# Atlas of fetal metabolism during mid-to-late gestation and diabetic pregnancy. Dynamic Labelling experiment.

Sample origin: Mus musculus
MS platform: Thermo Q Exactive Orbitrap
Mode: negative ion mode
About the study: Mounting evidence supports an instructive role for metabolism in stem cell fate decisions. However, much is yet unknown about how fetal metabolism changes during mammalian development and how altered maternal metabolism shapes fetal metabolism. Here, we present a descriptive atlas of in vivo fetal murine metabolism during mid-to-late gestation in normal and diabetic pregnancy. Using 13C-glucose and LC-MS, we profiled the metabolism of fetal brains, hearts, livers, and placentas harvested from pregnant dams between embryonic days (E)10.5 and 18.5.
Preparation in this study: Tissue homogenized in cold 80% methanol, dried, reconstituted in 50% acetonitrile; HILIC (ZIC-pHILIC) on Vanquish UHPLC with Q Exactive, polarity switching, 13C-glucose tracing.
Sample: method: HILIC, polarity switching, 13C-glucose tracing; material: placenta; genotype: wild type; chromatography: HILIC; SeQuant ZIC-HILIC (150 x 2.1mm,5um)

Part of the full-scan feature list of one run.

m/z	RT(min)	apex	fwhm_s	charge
317.131	4.82	7.7e4	25	-
847.446	4.82	7.7e4	25	1
613.288	4.82	6.9e4	25	1
443.122	4.82	5.5e4	25	-
157.097	4.82	5.5e4	28	-
997.621	4.82	5.5e4	19	-
551.288	4.82	5.3e4	25	-
156.062	4.82	5.0e4	28	-
168.040	4.82	4.9e4	19	-
124.006	4.82	4.7e4	31	-
201.087	4.82	4.6e4	25	-
246.108	4.82	4.4e4	28	-
668.367	4.82	4.2e4	22	-
252.022	4.82	4.2e4	16	-
496.210	4.82	3.6e4	25	-
152.047	4.82	3.1e4	28	-
235.007	4.82	2.8e4	16	-
200.052	4.82	2.8e4	22	-
306.075	4.82	2.7e4	65	-
211.082	4.82	2.7e4	28	-
127.013	4.82	2.6e4	19	-
863.420	4.82	2.5e4	22	-
156.065	4.82	2.5e4	126	-
151.030	4.82	2.5e4	18	-
201.075	4.82	2.5e4	63	-
242.113	4.82	2.4e4	12	-
512.183	4.82	2.4e4	22	-
785.445	4.82	2.3e4	22	-
221.153	4.82	2.1e4	133	-
319.149	4.82	2.1e4	13	-
236.104	4.82	2.1e4	133	-
173.044	4.82	2.1e4	142	-
116.078	4.82	1.8e4	48	-
195.049	4.82	1.8e4	28	-
150.021	4.82	1.8e4	16	-
213.076	4.82	1.7e4	139	-
986.506	4.82	1.7e4	22	-
279.097	4.82	1.7e4	22	-
158.059	4.82	1.6e4	12	-
114.957	4.82	1.6e4	129	-
262.144	4.82	1.6e4	76	-
146.986	4.82	1.2e4	97	-
118.049	4.87	1.2e5	31	-
433.192	4.87	8.4e4	37	1
357.124	4.87	8.3e4	34	-
108.019	4.87	7.3e4	19	-
152.022	4.87	6.7e4	21	-
401.113	4.87	4.8e4	31	-
284.035	4.87	4.8e4	34	-
222.035	4.87	4.4e4	34	-
249.046	4.87	3.9e4	34	-
154.060	4.87	3.9e4	34	-
134.971	4.87	3.6e4	34	-
746.341	4.87	3.3e4	19	-
518.191	4.87	3.1e4	28	-
290.087	4.87	3.1e4	58	-
184.107	4.87	2.9e4	25	-
312.090	4.87	2.7e4	31	-
192.101	4.87	2.7e4	40	-
212.058	4.87	2.7e4	25	-
629.262	4.87	2.6e4	19	-
187.060	4.87	2.3e4	126	-
152.070	4.87	2.1e4	143	-
534.165	4.87	2.0e4	22	-
188.981	4.87	1.8e4	15	-
226.107	4.87	1.8e4	93	-
127.971	4.87	1.8e4	34	-
116.056	4.87	1.5e4	22	-
159.076	4.87	1.4e4	28	-
271.227	4.87	1.3e4	35	-
103.038	4.93	9.9e4	34	-
108.028	4.93	9.9e4	15	-
240.045	4.93	8.5e4	40	-
417.087	4.93	4.6e4	25	-
373.097	4.93	3.6e4	22	-
132.029	4.93	3.2e4	39	-
166.046	4.93	2.8e4	84	-
238.009	4.93	2.3e4	16	-
99.018	4.93	2.3e4	97	-
265.077	4.93	2.1e4	25	-
170.094	4.93	1.8e4	16	-
651.244	4.93	1.6e4	13	-
177.090	4.93	1.5e4	62	-
119.033	4.97	8.9e4	25	-
343.113	4.97	4.0e4	21	-
256.019	4.97	3.4e4	25	-
94.991	4.97	2.8e4	122	-
202.082	4.97	2.8e4	39	-
338.108	4.97	2.3e4	31	-
77.968	4.97	2.2e4	136	-
166.047	4.97	2.0e4	36	-
177.039	4.97	1.9e4	29	-
241.093	5.03	4.5e4	26	-
302.054	5.03	3.8e4	15	-
261.148	5.03	2.7e4	246	-
152.001	5.03	2.5e4	31	-
208.984	5.03	2.4e4	19	-
126.054	5.03	2.1e4	36	-
337.964	5.03	2.1e4	16	-
155.000	5.03	1.7e4	12	-
209.089	5.03	1.7e4	45	-
131.045	5.07	1.1e5	26	-
166.016	5.07	9.5e4	42	-
254.033	5.07	6.9e4	22	-
154.946	5.07	6.0e4	33	-
176.031	5.07	4.9e4	26	-
153.027	5.07	3.3e4	25	-
216.024	5.07	2.5e4	13	-
184.966	5.07	2.4e4	33	-
171.959	5.07	2.1e4	16	-
252.065	5.07	1.8e4	16	-
197.092	5.07	1.8e4	64	-
189.039	5.07	1.6e4	13	-
376.116	5.07	1.5e4	19	-
94.028	5.07	1.2e4	16	-
156.101	5.07	1.2e4	29	-
209.029	5.07	1.1e4	19	-
122.966	5.13	1.8e5	36	-
110.060	5.13	1.5e5	22	-
140.977	5.13	1.1e5	36	-
188.938	5.13	8.9e4	26	-
172.956	5.13	8.0e4	36	-
222.097	5.13	7.8e4	29	-
162.959	5.13	6.6e4	20	-
228.930	5.13	6.6e4	20	-
292.165	5.13	5.4e4	26	-
92.049	5.13	4.3e4	19	-
350.868	5.13	4.3e4	17	-
212.022	5.13	3.4e4	16	-
457.154	5.13	3.3e4	32	-
206.948	5.13	3.0e4	20	-
297.970	5.13	3.0e4	13	-
131.033	5.13	2.9e4	48	-
231.998	5.13	2.8e4	13	-
293.897	5.13	1.9e4	13	-
393.955	5.13	1.7e4	17	-
166.956	5.13	1.6e4	30	-
446.095	5.13	1.5e4	30	-
278.087	5.13	1.4e4	30	-
244.904	5.18	1.6e5	23	-
310.876	5.18	7.5e4	23	-
366.842	5.18	6.6e4	20	-
178.932	5.18	5.5e4	33	-
223.027	5.18	4.3e4	29	-
432.813	5.18	4.2e4	23	-
185.041	5.18	3.6e4	20	-
169.000	5.18	3.2e4	23	-
280.139	5.18	3.2e4	13	-
220.081	5.18	2.8e4	48	-
337.160	5.18	2.8e4	13	-
253.905	5.18	2.5e4	23	-
169.080	5.18	2.3e4	19	-
201.015	5.18	2.3e4	17	-
192.005	5.18	2.3e4	19	-
211.038	5.18	2.1e4	20	-
327.128	5.18	2.0e4	13	-
132.922	5.18	2.0e4	22	-
488.779	5.18	2.0e4	17	-
327.984	5.18	2.0e4	20	-
175.060	5.18	1.8e4	62	-
264.059	5.18	1.5e4	13	-
122.023	5.18	1.5e4	19	-
326.099	5.18	1.4e4	29	-
97.028	5.18	1.2e4	16	-
111.044	5.18	1.2e4	33	-
203.009	5.18	1.1e4	16	-
145.982	5.18	1.1e4	17	-
248.079	5.18	9.2e3	20	-
242.077	5.24	1.8e5	20	1
270.064	5.24	1.7e5	24	-
139.042	5.24	1.4e5	20	-
326.850	5.24	1.3e5	27	-
116.066	5.24	5.4e4	17	-
269.879	5.24	3.9e4	27	-
145.049	5.24	3.5e4	62	-
127.038	5.24	3.0e4	52	-
206.910	5.24	2.8e4	30	-
183.040	5.24	2.5e4	20	-
152.034	5.24	2.5e4	136	-
309.871	5.24	2.4e4	20	-
570.725	5.24	1.9e4	17	-
255.131	5.24	1.8e4	29	-
328.848	5.24	1.8e4	20	-
375.842	5.24	1.7e4	20	-
384.814	5.24	1.7e4	13	-
343.957	5.24	1.3e4	14	-
241.008	5.24	1.2e4	13	-
140.034	5.24	1.2e4	16	-
287.992	5.24	1.2e4	20	-
260.878	5.30	1.9e5	27	-
391.569	5.30	1.6e5	20	2
784.147	5.30	1.4e5	20	1
382.816	5.30	7.7e4	24	-
265.043	5.30	5.6e4	20	-
448.788	5.30	5.3e4	24	-
464.761	5.30	5.0e4	20	-
133.012	5.30	4.6e4	37	-
281.017	5.30	4.3e4	24	-
138.021	5.30	3.3e4	14	-
255.087	5.30	3.2e4	17	-
528.051	5.30	2.5e4	14	-
504.754	5.30	2.4e4	20	-
325.845	5.30	2.1e4	20	-
187.933	5.30	2.1e4	27	-
202.118	5.30	2.0e4	24	-
391.817	5.30	1.9e4	17	-
520.727	5.30	1.9e4	20	-
124.050	5.30	1.9e4	132	-
273.027	5.30	1.8e4	14	-
341.145	5.30	1.8e4	23	-
280.033	5.30	1.4e4	17	-
203.907	5.30	1.2e4	27	-
342.824	5.35	1.3e5	27	-
276.852	5.35	1.2e5	24	-
302.005	5.35	1.0e5	14	-
300.008	5.35	9.8e4	14	-
272.943	5.35	8.1e4	17	-
270.945	5.35	8.0e4	17	-
222.884	5.35	7.4e4	30	-
358.798	5.35	7.1e4	24	-
398.790	5.35	6.3e4	20	-
480.735	5.35	3.6e4	20	-
116.075	5.35	3.2e4	20	-
414.764	5.35	3.1e4	17	-
262.877	5.35	3.0e4	24	-
344.821	5.35	2.7e4	20	-
278.851	5.35	2.5e4	17	-
360.796	5.35	2.1e4	17	-
161.956	5.35	1.9e4	33	-
194.907	5.35	1.7e4	24	-
320.842	5.35	1.5e4	17	-
94.982	5.35	1.4e4	27	-
283.067	5.35	1.3e4	17	-
150.040	5.41	1.5e5	20	-
103.002	5.41	6.6e4	27	-
163.023	5.41	5.3e4	24	-
140.918	5.41	5.2e4	14	-
174.112	5.41	4.1e4	27	-
258.181	5.41	3.9e4	20	-
292.826	5.41	3.7e4	24	-
285.853	5.41	3.6e4	24	3
374.771	5.41	1.8e4	14	-
162.906	5.41	1.2e4	40	-
229.070	5.41	1.1e4	27	-
146.071	5.41	9.6e3	20	-
128.070	5.47	1.2e5	24	-
258.014	5.47	7.0e4	17	-
238.858	5.47	6.5e4	24	-
277.085	5.47	6.0e4	33	-
339.959	5.47	3.4e4	14	-
143.045	5.47	3.3e4	24	-
165.075	5.47	1.9e4	20	-
231.020	5.47	1.6e4	30	-
139.032	5.47	1.2e4	14	-
163.038	5.53	1.4e5	17	-
119.049	5.53	6.5e4	17	-
114.018	5.53	4.9e4	131	-
278.844	5.53	4.3e4	27	-
214.107	5.53	4.3e4	30	-
196.899	5.53	3.0e4	19	-
107.049	5.53	2.4e4	90	-
391.153	5.53	2.4e4	13	-
168.080	5.53	1.8e4	50	-
244.968	5.53	1.8e4	17	-
238.024	5.58	1.4e5	13	-
164.037	5.58	1.0e5	17	-
255.995	5.58	9.4e4	13	-
226.038	5.58	8.8e4	49	-
194.067	5.58	5.7e4	20	-
180.073	5.58	5.5e4	13	-
135.043	5.58	4.1e4	46	-
180.056	5.58	3.8e4	13	-
180.072	5.58	3.7e4	13	-
214.865	5.58	2.8e4	16	-
233.076	5.58	2.8e4	17	-
268.104	5.58	2.0e4	20	-
258.074	5.58	1.9e4	16	-
378.102	5.58	1.8e4	24	-
161.055	5.58	1.7e4	17	-
148.951	5.58	1.7e4	75	-
204.975	5.63	1.8e5	16	-
187.107	5.63	1.7e5	16	-
189.001	5.63	1.2e5	20	-
154.016	5.63	7.9e4	13	-
245.113	5.63	7.2e4	30	-
166.012	5.63	5.3e4	16	-
211.082	5.63	3.4e4	20	-
152.994	5.63	2.7e4	27	-
224.011	5.63	2.6e4	19	-
118.003	5.63	1.2e4	52	-
149.044	5.69	1.7e5	13	-
192.987	5.69	1.5e5	13	-
124.014	5.69	1.4e5	16	-
316.721	5.69	1.3e5	13	-
117.018	5.69	1.3e5	19	-
224.978	5.69	1.2e5	13	-
191.055	5.69	9.7e4	13	-
318.718	5.69	9.2e4	13	-
242.789	5.69	8.6e4	13	-
208.961	5.69	8.4e4	13	-
132.866	5.69	8.1e4	26	-
136.890	5.69	5.2e4	16	-
228.008	5.69	4.0e4	16	-
248.956	5.69	3.7e4	10	-
170.853	5.69	3.5e4	13	-
159.076	5.69	3.0e4	16	-
76.957	5.69	2.6e4	16	-
144.029	5.69	2.6e4	30	-
157.010	5.69	2.4e4	13	-
107.043	5.69	2.0e4	126	-
135.893	5.69	1.9e4	13	-
144.055	5.69	1.8e4	33	-
470.223	5.69	1.7e4	30	-
122.034	5.69	1.6e4	62	-
139.050	5.69	1.2e4	40	-
296.258	5.69	1.1e4	52	-
92.931	5.74	1.8e5	16	-
113.950	5.74	1.8e5	16	-
96.921	5.74	1.6e5	13	-
184.830	5.74	1.4e5	10	-
102.018	5.74	1.4e5	23	-
172.880	5.74	1.4e5	19	-
258.763	5.74	1.4e5	13	-
226.011	5.74	1.3e5	19	-
210.981	5.74	1.2e5	23	-
182.833	5.74	1.2e5	13	-
168.856	5.74	1.1e5	13	-
318.059	5.74	1.0e5	13	-
208.933	5.74	1.0e5	13	-
98.965	5.74	9.1e4	13	-
187.036	5.74	6.6e4	13	-
131.045	5.74	6.4e4	23	-
135.032	5.74	6.1e4	13	-
74.960	5.74	5.8e4	19	-
191.066	5.74	5.6e4	20	-
115.947	5.74	5.4e4	13	-
134.864	5.74	5.1e4	26	-
124.986	5.74	5.1e4	57	-
186.827	5.74	4.7e4	13	-
417.178	5.74	4.0e4	23	-
136.050	5.74	2.8e4	136	-
114.058	5.74	2.7e4	20	-
148.893	5.74	2.7e4	13	-
197.092	5.74	2.6e4	13	-
161.007	5.74	2.2e4	17	-
241.983	5.74	1.9e4	13	-
126.903	5.74	1.7e4	59	-
297.242	5.74	1.6e4	126	-
294.818	5.79	1.0e5	10	-
228.846	5.79	8.4e4	13	-
310.792	5.79	8.3e4	20	-
212.873	5.79	8.0e4	27	-
136.921	5.79	6.8e4	23	-
214.870	5.79	3.4e4	23	-
230.844	5.79	3.4e4	20	-
332.123	5.79	3.3e4	17	-
282.998	5.85	9.8e4	13	-
320.039	5.85	9.6e4	16	-
144.065	5.85	5.6e4	26	-
260.878	5.91	1.6e5	19	-
200.940	5.91	1.2e5	24	-
376.769	5.91	9.8e4	21	-
320.842	5.91	5.2e4	18	-
203.907	5.91	4.3e4	21	-
198.991	5.91	3.0e4	13	-
132.065	5.91	2.0e4	23	-
211.047	5.96	1.5e5	16	-
122.966	5.96	8.5e4	22	-
131.081	5.96	8.5e4	12	-
140.938	5.96	6.0e4	31	-
178.932	5.96	5.0e4	19	-
338.813	5.96	4.8e4	18	-
258.028	5.96	4.5e4	16	-
98.947	5.96	4.4e4	21	-
357.793	5.96	4.4e4	18	-
234.061	5.96	4.3e4	12	-
303.825	5.96	3.7e4	18	-
202.082	5.96	3.0e4	13	-
227.102	5.96	2.3e4	90	-
209.029	6.01	1.1e5	23	-
193.070	6.01	8.8e4	19	-
344.899	6.01	8.6e4	14	-
242.032	6.01	7.4e4	12	-
262.954	6.01	6.6e4	17	-
196.073	6.01	6.4e4	24	-
174.955	6.01	5.6e4	17	-
194.907	6.01	5.6e4	24	-
206.029	6.01	4.8e4	21	-
138.018	6.01	4.5e4	159	-
231.020	6.01	3.7e4	21	-
161.044	6.01	3.6e4	40	-
500.860	6.01	3.3e4	11	-
97.025	6.06	1.6e5	20	-
222.961	6.06	1.4e5	20	-
144.974	6.06	1.1e5	54	-
280.102	6.06	1.1e5	17	-
123.005	6.06	8.1e4	17	-
178.971	6.06	7.7e4	17	-
287.928	6.06	7.3e4	17	-
327.158	6.06	7.1e4	20	-
